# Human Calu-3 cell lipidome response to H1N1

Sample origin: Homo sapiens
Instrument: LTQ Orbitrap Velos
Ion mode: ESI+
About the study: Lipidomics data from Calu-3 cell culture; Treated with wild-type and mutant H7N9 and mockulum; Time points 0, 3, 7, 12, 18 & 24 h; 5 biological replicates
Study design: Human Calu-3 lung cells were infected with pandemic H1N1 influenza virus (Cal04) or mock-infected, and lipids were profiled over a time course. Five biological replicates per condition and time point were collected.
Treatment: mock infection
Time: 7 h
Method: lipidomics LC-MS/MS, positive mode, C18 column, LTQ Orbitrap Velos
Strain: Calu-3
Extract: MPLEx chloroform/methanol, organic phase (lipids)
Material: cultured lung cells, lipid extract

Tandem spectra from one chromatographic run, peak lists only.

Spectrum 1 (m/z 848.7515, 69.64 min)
{184.071, 100}
{95.084, 60}
{109.100, 40}
{121.100, 36}
{135.115, 32}
{549.473, 22}
{123.115, 22}
{97.100, 21}
{577.503, 19}
{548.468, 18}
{93.069, 15}
{96.088, 14}
{110.103, 14}
{107.084, 14}
{576.499, 14}
{149.130, 13}
{122.103, 13}
{111.115, 13}
{137.131, 11}
{136.118, 11}
{550.481, 10}
{551.488, 10}
{237.218, 9}
{185.074, 9}
{398.990, 9}
{265.249, 8}
{150.134, 8}
{603.518, 7}
{124.119, 6}
{575.495, 6}
{163.146, 6}
{98.103, 6}
{124.998, 6}
{266.252, 5}
{238.222, 5}
{186.075, 4}

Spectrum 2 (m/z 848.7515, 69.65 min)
{831.812, 100}
{549.517, 76}
{577.575, 75}
{548.510, 67}
{576.513, 62}
{603.574, 39}
{575.515, 33}
{551.582, 29}
{550.583, 28}
{602.576, 22}
{574.633, 17}
{547.512, 15}
{605.556, 15}
{789.611, 14}
{813.926, 9}
{830.875, 6}
{545.566, 6}
{604.710, 6}
{538.595, 5}
{565.526, 5}
{649.661, 5}
{579.657, 4}
{631.737, 4}
{593.520, 4}
{184.116, 4}
{573.586, 4}
{601.795, 4}
{621.437, 3}
{596.194, 3}
{535.716, 3}
{578.608, 3}
{790.615, 3}
{523.547, 3}
{623.374, 3}
{552.376, 3}
{521.558, 3}

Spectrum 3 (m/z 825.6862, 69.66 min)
{543.505, 100}
{597.545, 86}
{571.533, 78}
{569.532, 59}
{545.507, 33}
{625.573, 32}
{766.627, 21}
{599.583, 13}
{521.490, 11}
{575.559, 11}
{549.546, 9}
{547.587, 7}
{515.443, 5}
{184.004, 5}
{603.653, 4}
{765.680, 4}
{523.499, 4}
{653.722, 4}
{598.565, 3}
{572.625, 3}
{517.556, 3}
{544.582, 2}
{570.503, 2}
{807.796, 2}

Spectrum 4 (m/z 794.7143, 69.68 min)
{521.527, 100}
{523.628, 98}
{549.629, 90}
{577.581, 78}
{495.443, 76}
{777.791, 23}
{493.493, 21}
{605.705, 16}
{551.462, 9}
{735.658, 6}
{467.522, 6}
{522.472, 3}
{184.082, 2}

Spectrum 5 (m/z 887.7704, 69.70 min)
{870.027, 100}
{609.730, 89}
{860.862, 77}
{632.723, 75}
{764.829, 60}
{633.672, 60}
{829.725, 59}
{843.290, 56}
{636.489, 52}
{739.371, 49}
{607.413, 48}
{621.718, 44}
{659.895, 43}
{828.901, 40}
{842.672, 38}
{645.751, 35}
{844.196, 33}
{352.264, 33}
{644.717, 31}
{560.819, 31}
{583.453, 30}
{773.767, 27}
{854.828, 25}
{520.449, 24}
{828.041, 23}
{323.224, 23}
{556.469, 23}
{700.221, 23}
{635.769, 22}
{576.829, 20}
{589.871, 20}
{619.684, 19}
{575.572, 19}
{611.567, 18}
{676.077, 17}
{830.471, 17}

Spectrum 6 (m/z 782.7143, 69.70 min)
{184.071, 100}
{146.980, 31}
{599.490, 19}
{509.450, 17}
{523.466, 15}
{577.508, 13}
{537.480, 13}
{109.100, 7}
{95.084, 6}
{123.115, 4}
{764.771, 4}
{495.434, 4}
{723.476, 3}
{137.131, 2}

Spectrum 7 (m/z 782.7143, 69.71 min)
{537.551, 100}
{723.495, 79}
{509.520, 70}
{523.545, 69}
{764.834, 58}
{495.392, 17}
{773.822, 12}
{525.715, 12}
{599.562, 12}
{551.697, 11}
{711.432, 10}
{620.595, 8}
{464.450, 7}
{577.759, 7}
{747.028, 6}
{389.357, 6}
{656.858, 5}
{698.621, 5}
{590.656, 5}
{645.834, 5}
{641.855, 5}
{644.767, 5}
{500.469, 4}
{289.274, 4}
{678.517, 4}
{743.279, 4}
{428.256, 3}
{779.461, 3}
{463.047, 3}
{610.426, 3}
{492.589, 3}
{630.327, 2}

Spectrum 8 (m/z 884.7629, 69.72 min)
{866.187, 100}
{867.870, 76}
{602.531, 65}
{866.922, 55}
{184.136, 46}
{606.778, 45}
{601.690, 42}
{825.717, 42}
{699.626, 41}
{604.511, 37}
{786.373, 30}
{713.244, 24}
{799.497, 22}
{589.557, 21}
{444.392, 21}
{737.683, 21}
{585.451, 19}
{882.886, 18}
{628.712, 18}
{847.917, 18}
{573.503, 17}
{407.462, 17}
{613.698, 14}
{321.266, 14}
{502.150, 12}
{824.071, 12}
{397.371, 12}
{856.444, 12}
{599.721, 12}
{622.650, 11}
{657.690, 11}
{723.062, 11}
{308.139, 11}
{627.591, 11}
{873.021, 10}
{823.179, 9}

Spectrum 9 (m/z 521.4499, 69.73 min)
{521.448, 100}
{95.084, 99}
{109.100, 80}
{121.100, 48}
{135.115, 43}
{97.100, 40}
{123.115, 34}
{111.116, 22}
{137.131, 18}
{183.172, 17}
{149.131, 15}
{107.084, 13}
{211.202, 13}
{265.250, 11}
{237.218, 11}
{93.069, 11}
{219.207, 11}
{165.162, 7}
{163.146, 7}
{111.079, 6}
{139.110, 6}
{151.146, 6}
{247.239, 6}
{191.178, 5}
{264.264, 4}
{99.079, 4}
{285.239, 4}
{264.995, 4}
{153.125, 4}
{209.187, 4}
{125.094, 3}
{193.192, 3}
{97.064, 3}
{239.233, 3}
{125.131, 3}
{177.161, 3}

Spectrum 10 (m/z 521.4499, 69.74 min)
{285.304, 100}
{265.334, 68}
{313.316, 58}
{239.241, 43}
{211.165, 33}
{109.119, 23}
{219.070, 23}
{135.065, 22}
{247.310, 22}
{293.333, 19}
{357.708, 18}
{121.021, 16}
{327.344, 15}
{209.112, 14}
{339.419, 13}
{276.147, 8}
{437.254, 7}
{477.165, 7}
{257.212, 7}
{215.158, 7}
{311.259, 6}
{415.137, 6}
{111.059, 5}
{514.978, 5}
{165.208, 5}
{136.105, 5}
{123.098, 5}
{195.135, 5}
{295.303, 4}
{155.044, 4}
{283.283, 4}
{145.066, 3}
{153.017, 3}
{465.297, 3}
{149.013, 3}
{251.253, 2}

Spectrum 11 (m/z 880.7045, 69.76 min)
{821.728, 100}
{184.088, 63}
{598.730, 39}
{597.577, 31}
{596.657, 21}
{599.647, 19}
{820.774, 17}
{624.558, 17}
{625.596, 13}
{623.555, 10}
{864.471, 7}
{862.752, 7}
{576.718, 7}
{595.521, 7}
{626.780, 7}
{592.694, 6}
{453.339, 6}
{819.217, 5}
{618.590, 5}
{639.701, 4}
{285.246, 4}
{313.231, 4}
{483.312, 4}
{400.307, 4}
{600.399, 4}
{670.137, 4}
{549.519, 4}
{822.411, 4}
{851.843, 3}
{492.684, 3}
{674.714, 3}
{762.908, 3}
{852.841, 3}
{541.448, 3}
{422.457, 2}
{865.173, 2}

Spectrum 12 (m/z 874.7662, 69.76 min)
{184.071, 100}
{575.488, 38}
{603.518, 35}
{577.503, 33}
{576.499, 32}
{574.484, 28}
{602.515, 26}
{185.074, 18}
{95.084, 18}
{109.100, 12}
{121.100, 11}
{135.115, 10}
{601.512, 9}
{123.115, 8}
{573.481, 8}
{149.131, 7}
{97.100, 7}
{265.251, 6}
{263.233, 6}
{237.218, 6}
{238.222, 6}
{186.075, 6}
{266.253, 5}
{107.084, 5}
{264.237, 5}
{137.131, 4}
{93.069, 4}
{96.088, 4}
{136.119, 4}
{111.116, 4}
{122.103, 4}
{163.146, 3}
{124.118, 3}
{110.103, 3}
{124.998, 3}
{150.134, 2}

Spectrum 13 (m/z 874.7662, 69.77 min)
{857.806, 100}
{575.573, 55}
{603.594, 52}
{574.559, 40}
{602.617, 37}
{577.595, 35}
{576.575, 33}
{601.587, 12}
{573.518, 12}
{839.892, 11}
{856.908, 6}
{184.029, 4}
{815.645, 3}
{605.708, 3}
{604.600, 2}

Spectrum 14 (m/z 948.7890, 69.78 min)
{931.835, 100}
{601.598, 31}
{649.582, 31}
{651.578, 24}
{599.585, 9}
{627.562, 8}
{913.860, 6}
{603.676, 4}
{653.674, 4}
{930.792, 3}
{339.282, 3}
{313.256, 3}
{625.607, 3}
{629.601, 3}
{623.616, 3}
{677.653, 2}

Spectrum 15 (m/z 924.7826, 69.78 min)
{184.071, 100}
{95.084, 16}
{602.515, 15}
{603.518, 14}
{109.100, 11}
{121.100, 10}
{119.084, 9}
{133.100, 8}
{91.053, 7}
{135.115, 7}
{203.177, 7}
{93.069, 7}
{107.084, 7}
{340.288, 7}
{105.069, 6}
{131.084, 6}
{627.520, 6}
{626.515, 6}
{625.505, 6}
{339.284, 6}
{123.115, 6}
{117.069, 5}
{204.180, 5}
{577.502, 5}
{147.115, 4}
{97.100, 4}
{576.500, 4}
{624.499, 4}
{337.270, 4}
{601.510, 4}
{161.130, 4}
{338.274, 4}
{149.131, 4}
{96.088, 4}
{175.146, 4}
{265.250, 4}

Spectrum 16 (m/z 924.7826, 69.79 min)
{907.892, 100}
{603.589, 38}
{602.563, 35}
{906.947, 13}
{865.711, 11}
{627.651, 11}
{601.603, 10}
{576.493, 8}
{625.583, 8}
{889.847, 6}
{520.540, 6}
{288.243, 6}
{577.533, 6}
{651.696, 6}
{650.711, 6}
{624.618, 6}
{546.505, 6}
{623.612, 5}
{626.695, 4}
{906.196, 4}
{619.712, 4}
{604.459, 4}
{865.007, 4}
{599.618, 4}
{605.665, 4}
{908.846, 4}
{916.040, 3}
{492.505, 3}
{600.601, 3}
{313.348, 3}
{550.484, 3}
{464.424, 3}
{622.560, 2}
{641.701, 2}
{340.327, 2}
{574.607, 2}

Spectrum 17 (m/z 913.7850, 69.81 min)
{895.801, 100}
{895.054, 88}
{633.704, 58}
{657.532, 40}
{585.571, 39}
{896.660, 36}
{631.266, 35}
{854.826, 32}
{659.527, 29}
{632.671, 28}
{575.655, 27}
{899.783, 21}
{578.056, 19}
{816.890, 18}
{658.574, 17}
{852.038, 16}
{634.822, 16}
{646.151, 16}
{587.149, 14}
{817.822, 14}
{767.033, 14}
{629.767, 14}
{647.695, 13}
{609.602, 13}
{539.736, 13}
{653.662, 11}
{685.744, 11}
{455.368, 11}
{505.495, 11}
{797.028, 10}
{699.772, 10}
{836.644, 10}
{871.874, 10}
{591.680, 10}
{667.846, 10}
{643.755, 10}

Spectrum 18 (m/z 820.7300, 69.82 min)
{547.465, 100}
{575.495, 92}
{523.465, 92}
{549.480, 64}
{95.084, 39}
{521.448, 35}
{109.100, 28}
{184.070, 23}
{123.115, 18}
{577.509, 16}
{135.115, 15}
{97.100, 15}
{239.233, 13}
{211.203, 13}
{313.269, 12}
{263.233, 12}
{121.100, 11}
{137.130, 11}
{603.518, 9}
{285.238, 8}
{519.433, 7}
{149.130, 7}
{551.497, 7}
{237.218, 6}
{265.249, 6}
{111.116, 6}
{339.288, 6}
{219.208, 5}
{245.222, 4}
{311.253, 4}
{163.145, 4}
{151.147, 4}
{125.130, 3}
{149.818, 3}
{794.527, 3}
{119.084, 3}

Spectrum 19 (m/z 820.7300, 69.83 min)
{549.530, 100}
{523.580, 92}
{547.467, 86}
{575.527, 85}
{521.532, 42}
{803.804, 33}
{577.624, 25}
{603.671, 15}
{551.566, 13}
{495.592, 6}
{785.499, 5}
{519.628, 4}
{674.719, 4}
{659.776, 3}
{313.292, 3}
{802.858, 2}
{509.861, 2}

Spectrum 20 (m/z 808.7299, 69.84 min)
{509.456, 100}
{549.586, 98}
{537.480, 59}
{563.611, 52}
{535.551, 49}
{577.566, 36}
{791.825, 25}
{591.589, 20}
{521.548, 18}
{523.597, 12}
{749.615, 10}
{538.256, 6}
{565.532, 5}
{790.909, 5}
{495.408, 4}
{750.539, 3}
{551.550, 3}
{564.352, 3}
{524.777, 3}
{481.555, 3}
{585.294, 2}

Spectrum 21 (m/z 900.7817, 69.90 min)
{883.827, 100}
{601.561, 30}
{603.573, 28}
{602.587, 25}
{600.564, 22}
{883.016, 8}
{599.573, 7}
{865.912, 6}
{841.662, 5}
{604.576, 4}
{884.606, 3}
{605.601, 3}

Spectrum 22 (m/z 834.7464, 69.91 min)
{535.466, 100}
{184.071, 79}
{563.495, 69}
{575.496, 64}
{549.481, 43}
{589.512, 37}
{537.480, 34}
{95.085, 34}
{561.480, 31}
{109.100, 27}
{185.074, 25}
{186.075, 21}
{123.115, 17}
{135.115, 17}
{121.100, 15}
{97.100, 15}
{265.250, 15}
{547.466, 12}
{237.218, 11}
{603.526, 10}
{111.116, 10}
{137.131, 10}
{521.450, 9}
{149.130, 8}
{251.234, 7}
{578.575, 5}
{211.204, 5}
{299.254, 5}
{151.146, 4}
{107.084, 4}
{263.234, 4}
{247.240, 4}
{163.146, 4}
{339.285, 4}
{239.233, 4}
{617.544, 3}

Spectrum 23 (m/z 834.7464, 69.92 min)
{535.533, 100}
{563.579, 80}
{575.562, 69}
{549.554, 51}
{817.818, 44}
{537.523, 40}
{589.617, 35}
{561.551, 35}
{521.592, 12}
{547.626, 11}
{603.613, 11}
{816.713, 6}
{617.667, 6}
{591.801, 5}
{509.495, 3}
{799.799, 3}
{577.688, 3}
{184.136, 2}
{606.704, 2}

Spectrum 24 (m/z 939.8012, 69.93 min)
{184.071, 100}
{291.228, 54}
{939.806, 27}
{109.100, 11}
{165.126, 11}
{95.085, 8}
{235.166, 7}
{398.988, 7}
{124.999, 6}
{185.077, 6}
{123.115, 6}
{670.358, 5}
{280.758, 5}
{602.604, 5}
{697.354, 5}
{170.060, 4}
{518.988, 4}
{275.978, 4}
{314.728, 4}
{126.894, 4}
{232.963, 4}
{362.719, 4}
{461.951, 4}
{461.977, 4}
{640.314, 4}

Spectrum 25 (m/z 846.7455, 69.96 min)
{573.480, 100}
{184.071, 58}
{549.480, 54}
{575.496, 48}
{551.495, 45}
{95.084, 39}
{547.464, 32}
{109.100, 24}
{601.511, 22}
{123.115, 18}
{121.100, 17}
{523.465, 17}
{577.511, 16}
{239.234, 16}
{135.115, 15}
{97.100, 12}
{313.270, 12}
{261.218, 11}
{137.131, 9}
{149.131, 9}
{263.234, 8}
{107.084, 7}
{237.217, 7}
{93.069, 6}
{219.208, 5}
{163.145, 5}
{339.285, 5}
{161.131, 5}
{119.084, 5}
{105.069, 5}
{111.116, 5}
{211.204, 4}
{265.248, 4}
{245.223, 4}
{289.250, 4}
{311.257, 4}

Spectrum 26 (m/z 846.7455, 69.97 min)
{573.570, 100}
{829.749, 75}
{549.583, 52}
{575.619, 41}
{551.617, 32}
{811.820, 29}
{601.620, 24}
{547.538, 23}
{577.590, 14}
{523.619, 10}
{545.420, 9}
{184.045, 6}
{261.291, 4}
{317.316, 4}
{830.639, 3}
{603.591, 3}
{289.300, 2}
{717.950, 2}
{787.796, 2}

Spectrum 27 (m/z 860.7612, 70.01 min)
{561.480, 100}
{184.071, 84}
{589.511, 60}
{575.496, 52}
{563.496, 51}
{601.511, 38}
{95.084, 28}
{109.100, 19}
{135.115, 17}
{121.100, 17}
{265.249, 16}
{123.115, 14}
{185.074, 14}
{97.100, 13}
{186.075, 11}
{237.218, 10}
{149.131, 9}
{251.234, 9}
{111.116, 9}
{263.233, 8}
{137.131, 8}
{573.481, 6}
{163.146, 6}
{339.284, 5}
{547.463, 5}
{107.084, 5}
{247.239, 5}
{151.146, 4}
{603.526, 4}
{93.069, 4}
{219.208, 4}
{233.223, 3}
{311.254, 3}
{299.255, 3}
{587.494, 3}
{245.223, 3}

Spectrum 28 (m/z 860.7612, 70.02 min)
{842.928, 100}
{575.446, 99}
{561.566, 86}
{843.763, 77}
{589.701, 55}
{549.307, 45}
{603.658, 29}
{340.739, 25}
{562.350, 24}
{832.898, 21}
{844.425, 19}
{602.610, 19}
{647.530, 18}
{536.621, 16}
{483.473, 16}
{718.901, 16}
{802.903, 15}
{623.869, 15}
{246.146, 15}
{504.601, 14}
{649.692, 14}
{692.856, 14}
{587.771, 12}
{588.753, 12}
{565.487, 11}
{790.374, 11}
{605.634, 11}
{606.852, 11}
{636.712, 10}
{831.357, 10}
{743.715, 10}
{825.904, 10}
{632.607, 9}
{760.734, 9}
{586.621, 9}
{551.597, 8}

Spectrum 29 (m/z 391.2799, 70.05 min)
{373.321, 100}
{349.341, 97}
{149.108, 80}
{345.360, 78}
{335.202, 66}
{294.251, 58}
{347.280, 55}
{383.066, 49}
{187.030, 49}
{195.015, 46}
{372.097, 38}
{374.317, 35}
{341.304, 34}
{323.325, 30}
{231.272, 28}
{218.759, 22}
{320.996, 20}
{261.183, 11}
{135.126, 11}

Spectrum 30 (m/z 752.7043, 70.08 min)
{361.269, 100}
{389.299, 83}
{392.287, 51}
{400.992, 44}
{734.761, 35}
{184.070, 20}
{95.084, 20}
{119.084, 19}
{121.099, 17}
{364.258, 17}
{133.099, 17}
{294.313, 16}
{203.177, 15}
{733.753, 15}
{107.084, 13}
{398.990, 12}
{105.069, 11}
{109.100, 11}
{129.053, 11}
{91.053, 11}
{147.115, 10}
{399.993, 10}
{93.069, 9}
{133.085, 9}
{145.099, 9}
{185.074, 7}
{97.063, 7}
{123.079, 7}
{135.115, 7}
{131.084, 7}
{149.129, 6}
{266.281, 6}
{117.068, 6}
{316.902, 6}
{678.661, 5}
{159.079, 5}
